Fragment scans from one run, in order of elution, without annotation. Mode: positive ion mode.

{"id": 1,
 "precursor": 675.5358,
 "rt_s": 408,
 "mz": [496.246, 514.704, 519.116, 534.261, 585.243, 586.270, 616.054, 629.289, 631.352, 639.441, 647.325, 656.826, 657.277, 658.341],
 "i": [13, 10, 11, 14, 16, 33, 11, 20, 100, 10, 12, 10, 54, 27]}

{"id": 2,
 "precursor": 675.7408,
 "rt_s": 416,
 "mz": [528.378, 534.116, 585.286, 586.280, 603.364, 613.298, 629.329, 631.313, 632.327, 639.278, 640.435, 648.390, 657.311, 658.322],
 "i": [16, 10, 26, 14, 11, 22, 15, 100, 41, 12, 9, 13, 84, 21]}

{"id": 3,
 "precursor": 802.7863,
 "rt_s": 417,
 "mz": [308.102, 466.272, 533.278, 569.040, 619.413, 637.358, 638.308, 638.507, 752.241, 756.458, 768.836, 770.134, 782.923, 784.345],
 "i": [11, 16, 14, 14, 19, 100, 24, 20, 10, 12, 10, 14, 13, 22]}

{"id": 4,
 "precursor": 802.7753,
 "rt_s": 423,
 "mz": [508.415, 532.522, 562.772, 565.273, 610.196, 620.258, 637.216, 710.054, 720.085, 770.025, 771.124, 782.339, 784.993, 789.891],
 "i": [41, 50, 100, 46, 72, 67, 61, 59, 44, 73, 45, 41, 45, 62]}

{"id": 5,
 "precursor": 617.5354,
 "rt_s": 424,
 "mz": [181.069, 185.008, 209.075, 322.056, 322.999, 392.781, 393.019, 393.964, 409.273, 421.050, 422.118, 469.210, 505.085, 585.042],
 "i": [16, 11, 24, 100, 22, 12, 17, 16, 11, 67, 25, 13, 12, 19]}

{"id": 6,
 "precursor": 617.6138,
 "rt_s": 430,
 "mz": [180.980, 208.922, 293.971, 322.029, 352.928, 392.784, 393.093, 409.113, 420.464, 420.951, 421.143, 422.078, 537.053, 580.366],
 "i": [23, 29, 16, 100, 12, 20, 44, 25, 14, 79, 35, 15, 12, 14]}

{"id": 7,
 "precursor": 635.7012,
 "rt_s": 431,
 "mz": [421.026, 421.898, 428.877, 495.147, 588.002, 603.099, 615.181, 616.935, 617.341, 618.063, 618.317, 620.437, 621.798, 628.775],
 "i": [11, 5, 6, 5, 8, 18, 10, 12, 100, 10, 18, 6, 6, 5]}

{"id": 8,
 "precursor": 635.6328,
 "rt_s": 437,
 "mz": [382.968, 421.102, 469.116, 555.075, 575.346, 595.024, 602.398, 603.171, 603.772, 607.330, 616.873, 617.284, 618.052, 618.400],
 "i": [15, 19, 15, 12, 32, 12, 14, 17, 14, 13, 17, 100, 12, 45]}

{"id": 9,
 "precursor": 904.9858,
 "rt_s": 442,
 "mz": [405.047, 405.978, 434.016, 565.162, 566.195, 868.587, 869.543, 870.521, 884.341, 884.572, 885.477, 886.513, 887.534, 888.536],
 "i": [9, 8, 12, 62, 22, 23, 43, 10, 8, 8, 17, 100, 63, 9]}

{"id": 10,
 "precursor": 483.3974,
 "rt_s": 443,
 "mz": [164.984, 286.828, 287.858, 318.887, 319.831, 320.701, 392.934, 393.890, 404.898, 420.918, 421.943, 436.936, 464.903, 465.914],
 "i": [18, 11, 3, 100, 18, 3, 12, 3, 8, 16, 4, 4, 11, 4]}

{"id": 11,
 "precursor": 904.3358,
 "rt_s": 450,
 "mz": [434.062, 548.096, 565.161, 566.177, 593.028, 789.355, 790.464, 867.441, 868.461, 884.554, 885.542, 886.434, 886.583, 887.436],
 "i": [12, 29, 63, 17, 15, 15, 13, 29, 11, 100, 85, 38, 10, 12]}

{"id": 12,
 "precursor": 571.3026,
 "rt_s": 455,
 "mz": [496.924, 510.913, 511.945, 527.907, 537.049, 538.883, 539.930, 540.947, 541.871, 555.938, 556.962, 557.989],
 "i": [2, 33, 13, 2, 3, 16, 10, 8, 3, 100, 33, 6]}

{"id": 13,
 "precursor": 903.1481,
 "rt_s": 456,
 "mz": [433.960, 548.303, 565.232, 566.233, 789.337, 796.456, 820.613, 857.112, 865.321, 867.522, 883.354, 884.533, 885.523, 886.557],
 "i": [18, 36, 77, 18, 35, 25, 25, 18, 18, 44, 16, 84, 100, 35]}

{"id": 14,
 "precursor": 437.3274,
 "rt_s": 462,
 "mz": [228.928, 237.085, 248.896, 302.860, 351.210, 377.022, 393.804, 394.736, 404.834, 407.016, 416.989, 417.307, 418.260],
 "i": [17, 25, 5, 100, 6, 13, 8, 4, 8, 14, 5, 10, 18]}

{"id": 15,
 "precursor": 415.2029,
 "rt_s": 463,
 "mz": [119.090, 126.866, 127.131, 132.897, 147.992, 150.989, 177.022, 224.989, 258.768, 294.799, 372.051, 385.896, 388.281, 397.072],
 "i": [100, 24, 6, 25, 7, 35, 25, 7, 49, 57, 15, 17, 11, 54]}

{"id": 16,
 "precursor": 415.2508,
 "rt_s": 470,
 "mz": [117.053, 119.003, 126.935, 246.843, 276.825, 277.099, 279.888, 294.900, 309.960, 314.897, 369.116, 388.397, 394.993, 397.105],
 "i": [17, 100, 34, 13, 14, 35, 20, 19, 13, 19, 14, 15, 18, 43]}

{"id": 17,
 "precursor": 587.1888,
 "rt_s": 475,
 "mz": [302.898, 303.862, 313.905, 330.859, 331.858, 510.887, 512.769, 522.909, 526.906, 527.918, 554.934, 555.918, 556.483, 558.935],
 "i": [27, 5, 3, 100, 13, 3, 4, 5, 47, 26, 93, 35, 4, 5]}

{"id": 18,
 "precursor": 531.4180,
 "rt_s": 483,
 "mz": [194.990, 220.054, 220.942, 235.043, 237.044, 243.057, 260.932, 306.890, 307.061, 333.678, 396.366, 396.802, 397.093, 410.946],
 "i": [7, 29, 7, 100, 47, 15, 14, 25, 11, 18, 10, 26, 20, 79]}

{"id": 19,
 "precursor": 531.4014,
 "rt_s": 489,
 "mz": [220.017, 235.016, 242.961, 260.907, 306.987, 396.905, 397.068, 410.967, 415.023, 416.057, 458.991, 470.103, 483.982, 500.188],
 "i": [17, 42, 21, 21, 50, 53, 12, 84, 19, 18, 13, 22, 14, 100]}

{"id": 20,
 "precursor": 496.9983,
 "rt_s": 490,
 "mz": [259.022, 281.084, 354.085, 366.960, 404.741, 414.962, 415.988, 417.022, 423.059, 425.053, 449.710, 476.084, 477.173, 478.053],
 "i": [12, 8, 20, 11, 21, 34, 100, 38, 7, 17, 19, 13, 17, 9]}

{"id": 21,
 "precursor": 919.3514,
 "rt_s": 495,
 "mz": [436.993, 437.969, 504.965, 591.057, 599.032, 599.901, 633.863, 647.859, 648.906, 649.865, 651.945, 652.853, 798.400, 899.886],
 "i": [100, 3, 40, 3, 4, 4, 3, 5, 3, 15, 6, 4, 5, 5]}

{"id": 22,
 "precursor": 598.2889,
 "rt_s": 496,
 "mz": [551.926, 552.934, 554.922, 555.908, 556.929, 567.927, 568.953, 569.928, 570.944, 580.030, 580.883, 582.951, 583.993, 595.987],
 "i": [6, 6, 53, 26, 7, 15, 100, 28, 9, 7, 5, 10, 5, 24]}

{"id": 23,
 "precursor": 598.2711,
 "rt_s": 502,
 "mz": [271.216, 387.741, 485.930, 517.011, 540.553, 550.211, 552.992, 554.995, 559.897, 561.164, 562.959, 563.203, 569.163, 580.355],
 "i": [34, 35, 39, 100, 52, 33, 33, 49, 35, 41, 40, 44, 35, 47]}

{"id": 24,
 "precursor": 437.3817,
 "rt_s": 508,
 "mz": [284.741, 292.089, 296.834, 302.947, 303.941, 308.990, 393.209, 403.894, 420.937],
 "i": [2, 5, 3, 100, 13, 2, 8, 12, 4]}

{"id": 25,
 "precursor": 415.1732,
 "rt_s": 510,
 "mz": [115.090, 117.034, 119.070, 132.988, 199.037, 246.837, 276.964, 278.984, 294.092, 294.980, 295.991, 355.116, 360.178, 396.924],
 "i": [6, 4, 100, 17, 12, 7, 6, 9, 4, 16, 7, 3, 6, 12]}

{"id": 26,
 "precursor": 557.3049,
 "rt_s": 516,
 "mz": [511.028, 513.021, 514.011, 524.985, 525.969, 526.953, 538.981, 539.948, 540.971],
 "i": [3, 6, 2, 41, 40, 12, 100, 33, 3]}

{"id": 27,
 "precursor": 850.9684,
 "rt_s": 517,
 "mz": [437.007, 503.149, 593.393, 594.087, 595.058, 596.093, 676.166, 677.296, 679.131, 765.755, 766.368, 767.362, 768.346, 769.321],
 "i": [59, 5, 2, 5, 2, 4, 2, 3, 2, 3, 100, 51, 54, 23]}

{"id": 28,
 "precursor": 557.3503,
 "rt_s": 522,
 "mz": [497.059, 512.946, 524.936, 525.961, 527.000, 538.961, 539.970, 540.904],
 "i": [3, 8, 42, 38, 10, 100, 31, 5]}

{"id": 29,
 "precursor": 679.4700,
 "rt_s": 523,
 "mz": [222.803, 365.958, 366.952, 369.028, 482.897, 504.979, 507.201, 514.574, 539.122, 549.118, 644.710, 660.295, 661.235, 662.303],
 "i": [38, 35, 40, 34, 33, 35, 33, 37, 61, 59, 40, 100, 96, 74]}

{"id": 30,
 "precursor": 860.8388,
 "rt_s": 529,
 "mz": [433.990, 547.160, 548.209, 549.153, 565.210, 566.175, 729.385, 747.435, 748.370, 825.337, 825.576, 842.539, 843.513, 844.420],
 "i": [14, 6, 27, 9, 45, 18, 6, 14, 7, 6, 11, 100, 54, 10]}

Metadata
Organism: Fungi
Acquired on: amaZon X
Preparation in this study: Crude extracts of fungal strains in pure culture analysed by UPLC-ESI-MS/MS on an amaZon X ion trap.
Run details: material: crude extract of pure fungal culture; setting: root endosphere isolate; method: UPLC-ESI-MS/MS, amaZon X
Project: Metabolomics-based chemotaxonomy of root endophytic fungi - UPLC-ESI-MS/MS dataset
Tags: Endophytes, Fungi
MassIVE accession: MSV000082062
